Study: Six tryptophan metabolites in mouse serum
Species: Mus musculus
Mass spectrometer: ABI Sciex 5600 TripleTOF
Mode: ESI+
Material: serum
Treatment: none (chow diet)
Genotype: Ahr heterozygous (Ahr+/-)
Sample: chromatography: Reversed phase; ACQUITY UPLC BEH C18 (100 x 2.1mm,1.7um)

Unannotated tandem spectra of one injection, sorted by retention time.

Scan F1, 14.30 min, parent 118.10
strong (>30%): 58.0620 58.0662 59.0749 61.9259
medium (5-30%): 59.9298

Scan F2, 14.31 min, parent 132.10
strong (>30%): 62.9257 62.9347 103.9571

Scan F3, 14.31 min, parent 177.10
strong (>30%): 91.0548 149.0196

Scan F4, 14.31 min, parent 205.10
strong (>30%): 121.0255 149.0232
medium (5-30%): 123.0824

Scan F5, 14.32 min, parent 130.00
strong (>30%): 100.9582

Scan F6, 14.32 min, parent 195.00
strong (>30%): 77.0383 95.0491 167.0704

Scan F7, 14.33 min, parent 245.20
strong (>30%): 181.1751

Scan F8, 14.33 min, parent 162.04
strong (>30%): 73.0285

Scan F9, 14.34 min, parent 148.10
strong (>30%): 148.0909

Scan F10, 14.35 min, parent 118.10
strong (>30%): 58.0649
medium (5-30%): 59.0713

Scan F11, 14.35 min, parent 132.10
strong (>30%): 62.9275

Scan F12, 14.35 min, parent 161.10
strong (>30%): 146.0811

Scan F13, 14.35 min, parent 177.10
strong (>30%): 149.0208

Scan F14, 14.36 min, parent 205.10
strong (>30%): 121.0348 123.0777 149.0199

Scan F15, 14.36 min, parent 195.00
strong (>30%): 77.0378 95.0483 167.0762 177.1601
medium (5-30%): 93.0328 119.0860 121.0301 149.0574 149.0682 163.0715

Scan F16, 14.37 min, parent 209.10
strong (>30%): 152.0855

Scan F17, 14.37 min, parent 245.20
strong (>30%): 209.1673

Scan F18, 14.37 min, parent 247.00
strong (>30%): 229.1594

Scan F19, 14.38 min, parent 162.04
strong (>30%): 73.0271 116.0691
medium (5-30%): 57.9337 133.0625
weak (<5%): 144.0642

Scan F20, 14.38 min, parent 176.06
strong (>30%): 93.8984

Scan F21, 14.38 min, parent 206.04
strong (>30%): 63.0217 123.0767 124.0831

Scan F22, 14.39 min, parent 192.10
strong (>30%): 120.0801

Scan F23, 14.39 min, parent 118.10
strong (>30%): 58.0632 59.0722 76.9329
medium (5-30%): 58.0722 59.9299 61.9277
weak (<5%): 58.9426

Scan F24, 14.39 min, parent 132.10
strong (>30%): 62.9286 103.9574
medium (5-30%): 62.9399 102.9581

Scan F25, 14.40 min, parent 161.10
strong (>30%): 90.0429 161.0970
medium (5-30%): 77.0388 133.0650

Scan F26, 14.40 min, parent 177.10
strong (>30%): 135.9207 149.0207
medium (5-30%): 65.0365 79.0499 91.0516 93.0325 93.0693 94.8975 94.9037 177.0986

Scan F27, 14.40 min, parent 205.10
strong (>30%): 123.0792 149.0232
medium (5-30%): 146.0695

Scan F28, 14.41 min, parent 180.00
strong (>30%): 180.1037

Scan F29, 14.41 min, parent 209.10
strong (>30%): 109.0669 152.0796 165.0639
medium (5-30%): 93.0706 121.1027 151.0762

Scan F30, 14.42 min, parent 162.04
strong (>30%): 73.0280 116.0693
medium (5-30%): 76.9580
weak (<5%): 57.9316 70.0718

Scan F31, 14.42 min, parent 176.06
strong (>30%): 59.9286

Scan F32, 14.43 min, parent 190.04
strong (>30%): 148.1170

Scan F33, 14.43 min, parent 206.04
strong (>30%): 123.0786 124.0815
medium (5-30%): 88.0764

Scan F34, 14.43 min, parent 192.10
strong (>30%): 192.1412 192.1800

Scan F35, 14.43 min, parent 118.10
strong (>30%): 58.0660 59.0724 59.9289
medium (5-30%): 57.8886 61.9253 72.9366 76.9317

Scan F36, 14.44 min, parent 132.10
strong (>30%): 62.9289
medium (5-30%): 61.9277 63.9281 102.9510 103.9548

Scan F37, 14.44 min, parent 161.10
strong (>30%): 133.0587 146.0832
medium (5-30%): 81.0662 90.0466 119.0817 128.0596 161.1028

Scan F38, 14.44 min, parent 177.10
strong (>30%): 91.0526 94.9013 121.0285 135.9259 149.0219
medium (5-30%): 57.9316 59.9318 79.0511 93.0271 135.0884

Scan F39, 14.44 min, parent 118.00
strong (>30%): 58.0644 59.0735
medium (5-30%): 55.9333 59.9298 61.9322 72.9373 76.9346 98.9602
weak (<5%): 100.9563

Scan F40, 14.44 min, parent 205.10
strong (>30%): 123.0796 149.0215
medium (5-30%): 67.0544 129.0783

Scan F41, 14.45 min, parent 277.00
strong (>30%): 184.0664 240.0966 256.0244
medium (5-30%): 55.0559 57.0681 67.0535 95.0871 102.0871 164.9285 209.9316 210.9379 224.0075 239.9916 256.0486

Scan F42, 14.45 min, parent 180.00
strong (>30%): 67.0521 108.0820

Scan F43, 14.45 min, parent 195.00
strong (>30%): 77.0377 95.0485 121.0283 149.0579 167.0673
medium (5-30%): 65.0373 65.0452 123.0734 123.0898 135.1196 139.0384 152.0567 163.0825 177.0873

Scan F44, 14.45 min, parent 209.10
strong (>30%): 107.0842 137.0533 152.0813
medium (5-30%): 67.0544 83.0474 109.0636 122.9653 165.0649

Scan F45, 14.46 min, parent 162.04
strong (>30%): 73.0278 116.0719
medium (5-30%): 70.0657 99.9629 117.0595 146.0965
weak (<5%): 57.9348

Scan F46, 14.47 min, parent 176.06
strong (>30%): 160.1085
medium (5-30%): 92.9013

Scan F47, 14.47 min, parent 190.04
strong (>30%): 131.8978 133.0838

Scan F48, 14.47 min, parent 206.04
strong (>30%): 73.0300 91.0577 123.0782 124.0801
medium (5-30%): 123.0848

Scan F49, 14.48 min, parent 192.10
strong (>30%): 89.0395

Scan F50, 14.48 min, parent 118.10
strong (>30%): 58.0646 59.0733 59.9304 76.9316
medium (5-30%): 61.9254 91.0507

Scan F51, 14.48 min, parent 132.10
strong (>30%): 61.9258 62.9287 103.9544
medium (5-30%): 90.9026 102.9520 103.9417

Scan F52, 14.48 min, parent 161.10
strong (>30%): 59.9310 131.0545 133.0656 146.0919

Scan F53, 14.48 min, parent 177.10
strong (>30%): 91.0514 93.0666 94.8981 131.0892 135.9240 149.0226
medium (5-30%): 59.9292 67.0539 79.0512 109.1000 121.0336 121.0958

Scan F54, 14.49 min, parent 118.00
strong (>30%): 58.0643
medium (5-30%): 59.0734 59.9290 61.9293 71.9304 76.9323

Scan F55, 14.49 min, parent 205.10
strong (>30%): 123.0781
medium (5-30%): 77.0378 149.0170 149.0258

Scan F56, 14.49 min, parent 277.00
strong (>30%): 133.1026 209.9308 213.1205 239.9948 240.0915 254.9523 256.0266
medium (5-30%): 81.0675 86.0914 145.1006 159.1093 231.2055 259.1708 268.9957

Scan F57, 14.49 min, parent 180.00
strong (>30%): 139.0081

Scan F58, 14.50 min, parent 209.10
strong (>30%): 81.0719 137.0606 152.0800
medium (5-30%): 69.0726 83.0835 91.0514 93.0741 121.1036 149.0975 149.9040 153.1297
weak (<5%): 123.0813

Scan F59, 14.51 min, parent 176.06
strong (>30%): 57.9318

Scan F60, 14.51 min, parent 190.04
strong (>30%): 160.1038

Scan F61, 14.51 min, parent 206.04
strong (>30%): 124.0804 150.0254 160.0958

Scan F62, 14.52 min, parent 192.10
strong (>30%): 192.1728

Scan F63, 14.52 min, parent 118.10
strong (>30%): 58.0645
medium (5-30%): 59.0719 59.9301 61.9273 72.9354 76.9304
weak (<5%): 76.9446

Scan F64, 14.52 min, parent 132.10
strong (>30%): 62.9285 103.9548
medium (5-30%): 61.9255

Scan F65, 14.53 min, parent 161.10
strong (>30%): 91.0516 133.0586 146.0813 161.1007

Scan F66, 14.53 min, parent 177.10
strong (>30%): 65.0368 121.0278 135.9225 149.0182 159.0749
medium (5-30%): 57.9291 94.8978 149.0303

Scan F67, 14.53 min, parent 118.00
strong (>30%): 58.0638 59.0718
medium (5-30%): 59.9288 61.9264 76.9340

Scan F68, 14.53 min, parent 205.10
strong (>30%): 123.0798 149.0203
medium (5-30%): 95.0804
weak (<5%): 121.1023

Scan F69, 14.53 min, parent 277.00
strong (>30%): 119.0806 209.9322 217.1905 235.1776 256.0267
medium (5-30%): 57.0680 121.1023 161.1316 179.1082 181.9236

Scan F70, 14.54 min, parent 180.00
strong (>30%): 108.0790

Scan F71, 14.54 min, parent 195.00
strong (>30%): 77.0364 95.0477 121.0258 149.0617 167.0688
medium (5-30%): 51.0241 65.0380 89.0577 149.0694 163.0705

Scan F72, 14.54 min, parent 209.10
strong (>30%): 109.0646 137.0571 152.0809
medium (5-30%): 55.0500 77.0338 79.0531 81.0694 97.0634 123.0773 151.0836 167.1444 190.9342
weak (<5%): 153.0899

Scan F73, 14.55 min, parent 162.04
strong (>30%): 73.0271 116.0696
medium (5-30%): 70.0688 98.9590

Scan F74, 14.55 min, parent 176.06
strong (>30%): 160.1068
medium (5-30%): 161.1172

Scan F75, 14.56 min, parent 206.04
strong (>30%): 73.0278 124.0875

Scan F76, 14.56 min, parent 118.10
strong (>30%): 58.0649
medium (5-30%): 59.0724 61.9279 72.9348 76.9326
weak (<5%): 59.9285

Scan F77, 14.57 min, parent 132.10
strong (>30%): 62.9287
medium (5-30%): 61.9296 103.9549

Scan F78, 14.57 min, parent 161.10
strong (>30%): 133.0589 146.0965 161.0966
medium (5-30%): 146.0820

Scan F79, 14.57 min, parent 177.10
strong (>30%): 94.8999 121.0216 121.1008 129.0651 149.0182 149.0309
medium (5-30%): 91.0519

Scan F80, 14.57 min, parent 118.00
strong (>30%): 58.0643
medium (5-30%): 59.0730 59.9283 76.9310
weak (<5%): 61.9263

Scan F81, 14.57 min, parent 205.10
strong (>30%): 123.0795 149.0227
medium (5-30%): 67.0547 91.0509
weak (<5%): 81.0684

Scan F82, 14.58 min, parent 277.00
strong (>30%): 109.0959

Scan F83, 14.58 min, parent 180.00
strong (>30%): 92.0551 108.0780

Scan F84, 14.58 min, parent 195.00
strong (>30%): 77.0393 95.0468 121.0283 149.0540 167.0743
medium (5-30%): 51.0216 95.0835 121.0423 163.0752

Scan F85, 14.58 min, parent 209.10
strong (>30%): 81.0701 137.0589 152.0826
medium (5-30%): 79.0517 109.0622 109.0665 163.0834 167.1424

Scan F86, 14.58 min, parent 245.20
strong (>30%): 227.1757

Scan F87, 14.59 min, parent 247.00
strong (>30%): 247.1575 247.2074 247.2382 247.2472

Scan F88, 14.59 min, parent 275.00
strong (>30%): 79.0508 107.0861

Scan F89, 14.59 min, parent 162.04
strong (>30%): 73.0267 116.0720

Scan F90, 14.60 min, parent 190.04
strong (>30%): 190.1587

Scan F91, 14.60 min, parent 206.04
strong (>30%): 191.1467
